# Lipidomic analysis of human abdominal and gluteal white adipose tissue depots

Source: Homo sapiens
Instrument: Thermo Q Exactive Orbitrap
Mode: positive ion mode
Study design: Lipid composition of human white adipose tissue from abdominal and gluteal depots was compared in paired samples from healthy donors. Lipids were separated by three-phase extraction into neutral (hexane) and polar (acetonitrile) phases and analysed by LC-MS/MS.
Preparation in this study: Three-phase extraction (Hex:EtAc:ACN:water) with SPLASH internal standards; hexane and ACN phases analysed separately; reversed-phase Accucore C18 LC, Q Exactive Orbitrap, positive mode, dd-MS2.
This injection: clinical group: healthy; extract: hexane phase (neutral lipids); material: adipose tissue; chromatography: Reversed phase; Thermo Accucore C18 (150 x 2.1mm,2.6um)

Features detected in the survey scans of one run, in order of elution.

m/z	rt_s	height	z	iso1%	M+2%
431.384	289	1.1e5	-	-	-
408.286	289	8.1e4	-	-	-
431.859	289	6.7e4	-	-	-
326.306	292	2.2e5	-	-	-
469.363	292	2.0e5	2	64	-
519.044	292	1.9e5	-	-	-
363.252	292	1.8e5	-	-	-
356.279	292	9.3e4	-	-	-
920.690	292	8.7e4	-	-	-
363.871	292	6.5e4	-	-	-
509.876	292	5.9e4	-	-	-
876.663	294	1.1e5	-	-	-
835.587	294	9.3e4	2	77	-
337.236	294	7.8e4	-	-	-
893.800	294	6.5e4	-	-	-
726.024	297	6.2e5	-	-	-
362.299	297	4.0e5	2	59	-
519.375	297	4.0e5	-	-	-
723.590	297	2.4e5	-	-	-
548.395	297	1.7e5	3	93	-
683.001	297	1.4e5	-	-	-
563.070	297	1.4e5	3	95	-
578.080	297	1.0e5	-	-	-
534.387	297	8.5e4	-	-	-
791.561	300	2.5e5	-	-	-
340.285	300	2.5e5	-	-	-
638.975	300	1.8e5	-	-	-
813.574	300	1.8e5	2	101	-
280.891	300	7.6e4	-	-	-
259.133	300	7.1e4	-	-	-
627.541	300	6.1e4	-	-	-
337.217	300	6.0e4	-	-	-
534.054	302	2.0e5	-	-	-
616.961	302	1.8e5	-	-	-
458.421	302	1.4e5	-	-	-
832.637	302	1.4e5	1	45	-
375.845	302	6.0e4	-	-	-
564.360	302	5.9e4	-	-	-
769.548	305	3.7e5	2	77	-
444.442	305	2.1e5	-	-	-
395.389	305	1.6e5	-	-	-
788.611	305	1.3e5	-	-	-
334.876	305	1.1e5	-	-	-
441.888	305	8.3e4	-	-	-
422.385	305	7.9e4	-	-	-
372.067	305	6.2e4	-	-	-
519.409	305	5.4e4	-	-	-
747.535	308	5.3e5	2	87	-
744.585	308	1.6e5	1	42	-
504.369	308	1.6e5	3	77	-
341.398	308	1.5e5	-	-	-
700.558	308	1.3e5	-	-	-
544.423	308	8.4e4	-	-	-
476.308	308	8.1e4	-	-	-
269.175	308	6.7e4	-	-	-
468.442	311	1.6e6	1	33	-
615.958	311	1.5e6	-	-	-
725.522	311	7.6e5	1	41	-
317.306	311	1.3e5	-	-	-
727.027	311	1.1e5	-	-	-
568.479	311	1.1e5	-	-	-
378.358	311	9.4e4	-	-	-
358.151	311	7.4e4	-	-	-
299.222	311	6.2e4	-	-	-
703.509	313	1.1e6	2	74	-
628.196	313	8.6e5	1	58	43
594.948	313	1.9e5	-	-	-
656.531	313	1.3e5	-	-	-
336.129	313	8.2e4	-	-	-
506.895	313	7.2e4	-	-	-
681.496	316	1.4e6	2	72	-
659.483	319	1.6e6	2	73	-
612.505	319	1.2e5	-	-	-
847.760	319	7.4e4	-	-	-
652.553	319	7.2e4	-	-	-
499.080	319	6.9e4	-	-	-
637.971	321	1.3e6	2	47	-
310.311	321	3.9e5	-	-	-
572.935	321	1.6e5	-	-	-
414.869	321	8.7e4	-	-	-
527.906	324	1.1e6	1	8	-
528.408	324	3.6e5	-	-	-
1036.774	324	2.4e5	-	-	-
1080.800	324	1.9e5	1	58	-
328.322	324	1.5e5	-	-	-
479.336	324	7.7e4	-	-	-
391.830	324	7.1e4	-	-	-
955.592	327	1.6e6	1	57	-
505.391	327	1.3e6	2	62	-
978.668	327	9.1e5	-	-	-
301.294	327	1.0e5	-	-	-
688.499	327	8.2e4	-	-	-
710.594	327	7.7e4	-	-	-
475.383	327	6.8e4	-	-	-
593.945	329	1.4e6	2	48	-
356.910	329	1.6e5	-	-	-
993.750	329	1.6e5	-	-	-
1168.852	329	1.0e5	-	-	-
411.173	329	8.4e4	-	-	-
881.759	329	8.3e4	-	-	-
